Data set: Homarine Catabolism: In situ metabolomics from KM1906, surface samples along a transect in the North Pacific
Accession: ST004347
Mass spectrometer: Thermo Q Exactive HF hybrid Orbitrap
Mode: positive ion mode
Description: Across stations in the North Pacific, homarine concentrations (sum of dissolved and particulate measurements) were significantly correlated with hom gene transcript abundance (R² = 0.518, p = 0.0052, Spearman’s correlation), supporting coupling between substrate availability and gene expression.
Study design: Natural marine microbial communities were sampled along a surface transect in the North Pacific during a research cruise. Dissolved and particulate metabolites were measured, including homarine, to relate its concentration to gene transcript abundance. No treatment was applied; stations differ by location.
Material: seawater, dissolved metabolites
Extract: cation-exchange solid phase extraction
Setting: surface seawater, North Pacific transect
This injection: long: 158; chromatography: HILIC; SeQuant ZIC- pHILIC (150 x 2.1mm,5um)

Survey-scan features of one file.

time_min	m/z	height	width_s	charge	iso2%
10.12	374.853	1.5e4	7	-	-
10.13	552.871	3.7e4	68	-	-
10.13	480.862	2.0e4	31	-	-
10.13	251.985	1.9e4	175	-	-
10.13	274.931	1.7e4	8	-	-
10.15	130.050	7.3e4	16	-	-
10.15	214.984	3.1e4	86	-	-
10.15	154.050	2.9e4	16	-	-
10.15	174.993	2.2e4	117	-	-
10.15	357.098	1.5e4	6	-	-
10.16	416.847	5.8e4	158	-	-
10.16	205.068	4.1e4	19	-	-
10.16	126.053	3.6e4	40	-	-
10.16	227.480	1.9e4	13	-	-
10.16	146.092	1.7e4	15	-	-
10.16	378.905	1.6e4	7	-	-
10.16	219.936	1.6e4	5	-	-
10.16	249.185	1.6e4	38	-	-
10.18	127.112	1.6e4	39	-	-
10.19	162.984	2.9e4	166	-	-
10.19	178.123	2.3e4	118	-	-
10.19	188.948	1.7e4	13	-	-
10.19	140.107	1.5e4	18	-	-
10.21	92.071	2.0e4	119	-	-
10.21	222.950	1.9e4	36	-	-
10.21	218.138	1.8e4	12	-	-
10.23	136.062	1.8e4	8	-	-
10.23	318.895	1.8e4	37	-	-
10.23	169.086	1.7e4	8	-	-
10.23	147.080	1.6e4	20	-	-
10.24	188.128	2.0e4	28	-	-
10.24	392.960	1.9e4	58	-	-
10.24	230.065	1.6e4	17	-	-
10.24	261.143	1.5e4	27	-	-
10.26	195.076	7.9e4	15	-	-
10.26	221.027	1.6e4	14	-	-
10.27	210.930	2.1e4	61	-	-
10.29	162.076	4.9e4	13	-	-
10.29	159.076	2.6e4	20	-	-
10.30	160.982	1.8e4	18	-	-
10.34	115.087	2.0e4	77	-	-
10.34	134.019	1.6e4	15	-	-
10.35	199.045	3.2e4	14	-	-
10.35	230.916	3.1e4	111	-	-
10.35	179.037	2.7e4	15	-	-
10.35	177.063	2.5e4	11	-	-
10.37	113.060	1.7e4	7	-	-
10.37	159.065	1.5e4	17	-	-
10.38	132.066	1.8e4	22	-	-
10.38	367.072	1.8e4	13	-	-
10.40	141.955	6.6e4	22	-	-
10.40	164.092	2.3e4	17	-	-
10.40	186.196	1.7e4	46	-	-
10.40	272.143	1.6e4	19	-	-
10.40	476.814	1.6e4	13	-	-
10.40	116.127	1.6e4	11	-	-
10.41	142.047	8.2e4	15	-	-
10.41	101.108	4.1e4	85	-	-
10.41	357.098	1.8e4	32	-	-
10.43	164.029	6.0e4	18	-	-
10.43	102.055	2.8e4	24	-	-
10.43	163.936	2.6e4	12	-	-
10.43	203.102	1.8e4	29	-	-
10.43	384.358	1.7e4	22	-	-
10.43	118.998	1.7e4	10	-	-
10.43	73.085	1.7e4	27	-	-
10.43	71.050	1.7e4	23	-	-
10.43	179.064	1.5e4	17	-	-
10.43	185.117	1.5e4	20	-	-
10.45	98.060	1.8e4	31	-	-
10.46	77.039	3.1e4	85	-	-
10.46	75.094	2.5e4	119	-	-
10.46	146.081	2.2e4	35	-	-
10.46	227.476	1.7e4	28	-	-
10.48	109.065	1.8e4	22	-	-
10.48	252.045	1.7e4	9	-	-
10.48	117.102	1.6e4	23	-	-
10.49	360.323	1.7e4	8	-	-
10.51	97.017	7.5e4	117	-	-
10.52	369.135	1.7e4	31	-	-
10.54	166.064	1.6e4	28	-	-
10.55	208.934	4.1e4	123	-	-
10.55	196.975	2.5e4	105	-	-
10.55	574.853	2.1e4	34	-	-
10.55	291.068	1.9e4	15	-	-
10.55	340.348	1.8e4	32	-	-
10.55	220.933	1.8e4	11	-	-
10.55	121.101	1.7e4	8	-	-
10.55	278.211	1.6e4	7	-	-
10.55	480.862	1.6e4	13	-	-
10.57	176.092	6.0e4	25	-	-
10.57	422.869	2.1e4	54	-	-
10.57	89.060	1.6e4	34	-	-
10.58	294.877	2.3e4	101	-	-
10.58	192.123	2.1e4	25	-	-
10.58	185.154	1.5e4	8	-	-
10.60	279.902	4.0e4	153	-	-
10.60	105.069	1.6e4	12	-	-
10.60	304.899	1.5e4	27	-	-
10.62	106.053	1.8e4	9	-	-
10.62	222.950	1.7e4	51	-	-
10.63	477.869	2.2e4	87	-	-
10.65	133.061	1.8e4	8	-	-
10.65	227.200	1.6e4	50	-	-
10.65	213.160	1.5e4	13	-	-
10.66	124.039	2.4e4	23	-	-
10.66	136.950	1.8e4	28	-	-
10.66	71.050	1.6e4	8	-	-
10.66	374.853	1.6e4	7	-	-
10.66	116.082	1.5e4	18	-	-
10.68	198.149	2.2e4	68	-	-
10.68	160.181	1.7e4	32	-	-
10.68	170.154	1.6e4	15	-	-
10.68	112.095	1.6e4	22	-	-
10.69	476.814	2.0e4	7	-	-
10.69	202.180	1.6e4	47	-	-
10.69	259.169	1.6e4	6	-	-
10.69	343.154	1.6e4	26	-	-
10.71	219.936	1.8e4	22	-	-
10.71	242.222	1.7e4	7	-	-
10.73	338.870	4.4e4	69	-	-
10.73	476.891	2.5e4	18	-	-
10.73	473.897	2.3e4	54	-	-
10.73	322.867	1.8e4	64	-	-
10.74	106.972	2.2e4	91	-	-
10.74	99.067	1.7e4	41	-	-
10.74	536.781	1.6e4	7	-	-
10.74	136.076	1.5e4	10	-	-
10.76	202.144	1.6e4	9	-	-
10.77	352.909	3.7e4	94	-	-
10.77	216.096	3.6e4	20	-	-
10.77	211.096	1.6e4	27	-	-
10.77	98.060	1.6e4	19	-	-
10.79	125.096	2.2e4	23	-	-
10.80	316.188	4.1e4	180	-	-
10.80	129.041	2.4e4	21	-	-
10.80	174.112	2.2e4	33	-	-
10.80	169.986	1.8e4	16	-	-
10.82	171.073	4.4e4	17	-	-
10.82	128.107	1.8e4	17	-	-
10.82	130.065	1.7e4	111	-	-
10.83	90.092	7.2e4	52	-	-
10.83	274.931	2.5e4	21	-	-
10.83	375.887	2.3e4	60	-	-
10.83	148.004	1.9e4	14	-	-
10.83	115.050	1.8e4	64	-	-
10.83	222.113	1.8e4	18	-	-
10.83	113.060	1.7e4	26	-	-
10.83	173.005	1.5e4	15	-	-
10.85	382.130	3.3e4	138	-	-
10.85	147.073	2.8e4	15	-	-
10.85	529.927	2.4e4	14	-	-
10.85	314.147	2.1e4	42	-	-
10.85	332.985	2.1e4	21	-	-
10.85	176.007	2.0e4	13	-	-
10.85	325.033	1.9e4	10	-	-
10.85	422.869	1.8e4	16	-	-
10.85	360.323	1.6e4	22	-	-
10.85	234.070	1.6e4	17	-	-
10.85	436.342	1.6e4	10	-	-
10.85	188.128	1.6e4	31	-	-
10.85	121.101	1.5e4	15	-	-
10.87	215.037	3.9e4	19	-	-
10.87	126.022	3.8e4	15	-	-
10.87	279.975	2.6e4	16	-	-
10.87	303.050	1.9e4	9	-	-
10.88	381.297	2.2e4	67	-	-
10.88	188.948	2.0e4	59	-	-
10.88	154.025	1.8e4	12	-	-
10.88	124.051	1.7e4	29	-	-
10.88	607.904	1.6e4	10	-	-
10.90	214.003	6.5e4	17	-	-
10.90	385.098	2.1e4	12	-	-
10.90	369.958	2.0e4	16	-	-
10.90	138.091	1.7e4	21	-	-
10.90	158.117	1.7e4	12	-	-
10.90	378.905	1.7e4	12	-	-
10.91	171.051	3.9e4	18	-	-
10.91	134.019	2.7e4	19	-	-
10.91	243.002	2.0e4	19	-	-
10.91	249.013	1.9e4	17	-	-
10.91	189.985	1.7e4	16	-	-
10.91	73.085	1.6e4	21	-	-
10.93	156.077	7.7e4	29	-	-
10.93	94.078	6.3e4	18	-	-
10.93	245.113	5.6e4	17	-	-
10.93	288.059	2.1e4	11	-	-
10.93	220.118	2.0e4	8	-	-
10.93	242.222	1.6e4	14	-	-
10.93	243.109	1.5e4	9	-	-
10.94	140.143	2.1e4	17	-	-
10.94	191.111	1.7e4	66	-	-
10.94	186.185	1.6e4	7	-	-
10.96	343.054	3.2e4	18	-	-
10.96	139.075	1.8e4	5	-	-
10.96	131.082	1.7e4	31	-	-
10.97	177.030	3.7e4	18	-	-
10.97	107.061	1.5e4	21	-	-
10.99	111.069	9.3e4	20	-	-
10.99	133.074	5.3e4	15	-	-
10.99	212.040	3.3e4	17	-	-
10.99	151.096	1.9e4	6	-	-
11.01	134.100	4.1e4	16	-	-
11.01	172.097	1.7e4	48	-	-
11.01	353.936	1.7e4	40	-	-
11.01	145.097	1.6e4	13	-	-
11.01	157.097	1.6e4	10	-	-
11.02	254.100	1.7e4	9	-	-
11.02	155.118	1.6e4	27	-	-
11.02	150.091	1.5e4	6	-	-
11.04	213.074	2.7e4	18	-	-
11.04	318.895	1.8e4	26	-	-
11.04	118.998	1.7e4	8	-	-
11.04	258.110	1.6e4	9	-	-
11.05	105.043	7.9e4	182	-	-
11.05	114.066	4.8e4	17	-	-
11.05	476.891	1.7e4	26	-	-
11.07	574.852	2.0e4	22	-	-
11.07	420.332	2.0e4	91	-	-
11.07	378.905	1.6e4	10	-	-
11.07	140.107	1.5e4	12	-	-
11.08	105.070	1.9e4	26	-	-
11.10	193.053	5.8e4	21	-	-
11.11	218.045	4.5e4	21	-	-
11.11	151.061	3.0e4	11	-	-
11.11	477.869	2.0e4	27	-	-
11.11	171.101	1.8e4	50	-	-
11.11	314.886	1.5e4	13	-	-
11.13	202.180	1.6e4	19	-	-
11.13	360.180	1.6e4	7	-	-
11.13	148.060	1.5e4	15	-	-
11.15	127.112	1.9e4	62	-	-
11.16	268.893	2.2e4	24	-	-
11.16	130.134	1.7e4	7	-	-
11.19	129.066	5.2e4	17	-	-
11.19	210.998	4.8e4	20	-	-
11.19	230.065	2.1e4	77	-	-
11.19	301.884	2.1e4	8	-	-
11.19	166.064	2.1e4	123	-	-
11.19	416.861	1.5e4	22	-	-
11.21	137.984	9.1e4	126	-	-
11.21	378.862	6.0e4	31	-	-
11.21	358.877	2.6e4	111	-	-
11.21	211.043	2.2e4	8	-	-
11.21	390.964	2.1e4	86	-	-
11.21	302.881	1.6e4	7	-	-
11.21	138.055	1.5e4	20	-	-
11.22	194.045	2.3e4	21	-	-
11.22	304.899	2.1e4	25	-	-
11.24	141.074	1.6e4	22	-	-
11.25	143.011	1.6e4	6	-	-
11.27	140.047	1.6e4	8	-	-
11.29	80.948	2.3e4	26	-	-
11.29	102.067	1.8e4	49	-	-
11.29	71.050	1.5e4	8	-	-
11.30	299.943	1.6e4	30	-	-
11.32	161.009	2.7e4	70	-	-
11.32	422.869	2.0e4	23	-	-
11.32	124.040	1.8e4	31	-	-
11.33	169.058	5.0e4	19	-	-
11.33	547.915	1.9e4	16	-	-
11.35	139.026	5.7e4	67	-	-
11.35	206.102	3.3e4	22	-	-
11.35	210.196	1.7e4	6	-	-
11.36	238.986	2.4e4	44	-	-
11.36	215.164	1.7e4	47	-	-
11.36	374.853	1.6e4	30	-	-
11.38	360.852	2.2e4	94	-	-
11.38	217.004	1.6e4	22	-	-
11.40	60.058	6.4e4	101	-	-
11.40	85.051	6.3e4	12	-	-
11.40	107.061	3.4e4	13	-	-
11.40	144.081	2.9e4	18	-	-
11.40	128.107	2.2e4	25	-	-
11.40	177.025	2.1e4	21	-	-
11.40	125.082	2.0e4	38	-	-
11.40	253.946	1.9e4	23	-	-
11.40	369.135	1.7e4	33	-	-
11.40	126.091	1.5e4	25	-	-
11.40	375.116	1.5e4	7	-	-
11.41	97.040	7.0e4	22	-	-
11.41	96.056	5.4e4	18	-	-
11.41	120.056	5.4e4	15	-	-
11.41	84.045	4.7e4	23	-	-
11.41	69.045	4.0e4	13	-	-
11.41	123.055	3.3e4	25	-	-
11.41	113.046	2.6e4	11	-	-
11.41	73.040	2.2e4	21	-	-
11.41	122.060	2.2e4	85	-	-
11.41	124.051	1.9e4	44	-	-
11.41	106.065	1.9e4	23	-	-
11.41	117.102	1.8e4	64	-	-
11.41	249.185	1.6e4	20	-	-
11.41	111.039	1.6e4	9	-	-
11.41	353.936	1.5e4	25	-	-
11.43	133.061	7.5e4	18	-	-
11.43	63.064	3.1e4	292	-	-
11.43	136.076	2.0e4	43	-	-
11.43	159.065	1.7e4	4	-	-
11.44	155.043	8.0e4	16	-	-
11.44	101.079	1.8e4	26	-	-
11.44	136.062	1.6e4	26	-	-
11.46	272.143	2.2e4	17	-	-
11.46	164.981	2.2e4	50	-	-
11.46	261.143	1.9e4	11	-	-
11.46	147.080	1.9e4	37	-	-
11.46	174.112	1.7e4	15	-	-
11.46	340.348	1.7e4	11	-	-
11.46	213.160	1.6e4	50	-	-
11.46	165.067	1.6e4	16	-	-
11.46	84.081	1.5e4	7	-	-
11.49	530.992	5.7e4	18	-	-
11.49	135.066	2.2e4	10	-	-
11.49	139.050	2.2e4	26	-	-
11.49	70.041	2.1e4	13	-	-
11.49	161.092	2.0e4	21	-	-
11.49	227.461	1.9e4	15	-	-
11.49	413.872	1.8e4	26	-	-
11.49	294.877	1.6e4	6	-	-
11.50	634.966	3.3e4	19	-	-
11.50	556.988	3.3e4	19	-	-
11.50	138.066	2.3e4	197	-	-
11.50	787.052	1.7e4	6	-	-
11.50	415.017	1.6e4	14	-	-
11.52	391.011	2.8e4	13	-	-
11.52	256.165	2.0e4	14	-	-
11.52	564.143	1.8e4	6	-	-
11.52	318.895	1.8e4	8	-	-
11.52	73.085	1.7e4	17	-	-
11.52	496.979	1.7e4	18	-	-
11.54	419.001	7.3e4	17	-	-
11.54	705.104	5.5e4	8	-	-
11.54	570.985	3.3e4	18	-	-
11.54	765.070	3.3e4	9	-	-
11.54	416.051	2.3e4	17	-	-
11.54	188.128	2.2e4	18	-	-
11.54	749.067	2.2e4	10	-	-
11.54	195.122	2.0e4	125	-	-
11.54	578.970	1.8e4	16	-	-
11.54	185.154	1.7e4	13	-	-
11.54	82.066	1.6e4	16	-	-
11.54	185.117	1.6e4	9	-	-
11.54	208.154	1.5e4	7	-	-
11.54	246.099	1.5e4	10	-	-
11.54	430.036	1.5e4	9	-	-
11.55	509.010	8.7e4	14	1	-
11.55	727.085	3.9e4	12	-	-
11.55	103.051	3.6e4	15	-	-
11.55	268.249	3.4e4	101	-	-
11.55	374.040	3.1e4	19	-	-
11.55	77.039	3.1e4	58	-	-
11.55	648.962	3.0e4	19	-	-
11.55	184.083	2.0e4	12	-	-
11.55	322.867	2.0e4	52	-	-
11.55	252.045	1.9e4	101	-	-
11.55	89.060	1.8e4	83	-	-
11.55	452.018	1.8e4	9	-	-
11.55	412.993	1.8e4	11	-	-
11.55	416.065	1.6e4	7	-	-
11.55	186.196	1.6e4	4	-	-
11.57	181.011	5.5e4	6	-	-
11.57	473.056	2.7e4	15	-	-
11.57	377.042	2.3e4	13	-	-
11.57	98.060	2.0e4	35	-	-
11.57	358.201	1.8e4	19	-	-
11.57	652.934	1.7e4	11	-	-
11.58	72.045	2.6e4	21	-	-
11.58	170.154	2.1e4	49	-	-
11.58	164.107	1.8e4	7	-	-
11.58	656.948	1.8e4	15	-	-
11.58	141.074	1.7e4	17	-	-
11.58	131.082	1.6e4	16	-	-
11.58	357.098	1.6e4	12	-	-
11.60	103.062	3.4e4	34	-	-
11.60	66.034	2.3e4	63	-	-
11.60	195.088	1.9e4	35	-	-
11.61	141.954	1.7e4	10	-	-
11.61	136.112	1.6e4	33	-	-
11.63	111.081	1.8e4	85	-	-
11.63	186.185	1.7e4	45	-	-
11.63	248.163	1.6e4	17	-	-
11.63	153.077	1.5e4	49	-	-
11.64	101.116	1.9e4	46	-	-
11.66	227.459	1.8e4	18	-	-
11.66	356.279	1.8e4	33	-	-
11.66	139.075	1.6e4	39	-	-
11.66	121.101	1.5e4	4	-	-
11.66	159.065	1.5e4	5	-	-
11.68	87.045	2.1e4	17	-	-
11.71	477.868	2.0e4	47	-	-
11.71	381.297	1.7e4	45	-	-
11.71	148.034	1.6e4	7	-	-
11.72	153.127	2.0e4	7	-	-
11.72	80.948	1.8e4	9	-	-
11.72	272.143	1.8e4	41	-	-
11.74	158.117	1.9e4	35	-	-
11.74	217.004	1.6e4	15	-	-
11.74	368.097	1.6e4	19	-	-
11.75	150.014	5.0e4	18	-	-
11.75	117.066	4.6e4	28	-	-
